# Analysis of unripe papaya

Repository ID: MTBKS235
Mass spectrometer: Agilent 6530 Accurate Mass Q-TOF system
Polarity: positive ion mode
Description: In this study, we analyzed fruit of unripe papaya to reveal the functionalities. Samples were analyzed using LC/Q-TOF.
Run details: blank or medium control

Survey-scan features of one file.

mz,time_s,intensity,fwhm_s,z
142.053,626,1.4e3,39,-
100.934,626,1.9e3,13,-
98.971,627,1.4e3,3,-
159.968,627,1.8e3,8,-
156.971,628,1.5e3,16,-
124.962,629,1.3e3,8,-
98.974,629,1.3e3,2,-
694.140,629,1.2e3,22,-
186.965,630,1.7e3,2,-
130.926,631,1.5e3,42,-
204.984,632,1.5e3,26,-
124.962,633,1.3e3,7,-
139.965,633,2.3e3,12,-
99.968,634,1.7e3,15,-
131.930,634,1.9e3,19,-
201.005,635,1.3e3,6,-
154.996,635,1.3e3,5,-
186.960,635,1.7e3,2,-
100.937,636,1.6e3,4,-
172.974,637,1.8e3,11,-
186.965,637,1.8e3,1,-
112.959,637,1.7e3,5,-
111.984,639,1.9e3,20,-
100.934,639,1.6e3,5,-
223.988,640,1.2e3,4,-
191.957,640,1.8e3,2,-
176.028,640,1.8e3,5,-
186.965,641,1.5e3,2,-
156.974,642,1.2e3,2,-
156.970,642,1.4e3,1,-
172.973,643,1.5e3,4,-
159.968,644,1.7e3,12,-
139.968,644,1.6e3,1,-
142.053,645,1.4e3,9,-
99.928,645,1.3e3,8,-
143.960,646,1.9e3,30,-
156.972,646,1.6e3,5,-
130.006,647,1.3e3,4,-
100.941,647,1.3e3,2,-
77.502,647,1.2e3,7,-
189.970,648,1.5e3,3,-
116.981,648,1.2e3,6,-
100.934,649,1.9e3,6,-
142.053,650,1.4e3,7,-
172.974,650,1.5e3,2,-
191.954,650,2.3e3,20,-
186.965,650,1.7e3,12,-
189.968,651,1.4e3,3,-
175.016,652,1.4e3,51,-
70.958,652,1.4e3,66,-
98.969,653,1.3e3,2,-
121.138,653,2.2e3,11,-
131.930,653,1.5e3,6,-
193.046,653,1.2e3,15,-
139.966,654,2.1e3,11,-
59.050,654,1.3e3,7,-
184.983,654,1.2e3,20,-
172.973,655,1.8e3,6,-
156.971,655,1.4e3,7,-
142.961,655,2.0e3,4,-
112.960,656,1.8e3,4,-
172.971,656,1.4e3,7,-
959.965,656,2.3e3,22,-
100.935,657,1.6e3,5,-
124.962,657,1.2e3,12,-
156.972,657,1.6e3,11,-
131.932,657,1.5e3,3,-
159.969,658,1.4e3,4,-
112.956,658,1.6e3,3,-
111.984,659,1.6e3,15,-
98.970,659,1.5e3,7,-
142.963,659,2.5e3,11,-
189.970,659,1.4e3,3,-
116.980,660,1.7e3,11,-
109.944,660,1.3e3,8,-
112.959,661,1.6e3,4,-
154.967,661,1.6e3,8,-
99.927,663,1.6e3,18,-
172.974,663,1.5e3,5,-
121.139,664,1.8e3,9,-
116.978,665,1.3e3,1,-
126.965,666,1.4e3,11,-
191.956,667,2.4e3,2,-
98.968,667,1.4e3,3,-
154.966,667,1.4e3,1,-
156.970,667,1.3e3,6,-
89.940,668,1.2e3,29,-
150.045,668,1.5e3,4,-
142.053,668,1.4e3,12,-
139.965,668,2.2e3,15,-
189.966,668,1.7e3,8,-
156.974,668,1.5e3,2,-
116.981,669,1.3e3,3,-
233.981,669,1.4e3,2,-
204.984,669,1.7e3,24,-
186.963,670,1.6e3,3,-
99.930,670,1.4e3,2,-
154.967,670,1.6e3,10,-
142.966,671,2.1e3,2,-
124.962,671,1.2e3,16,-
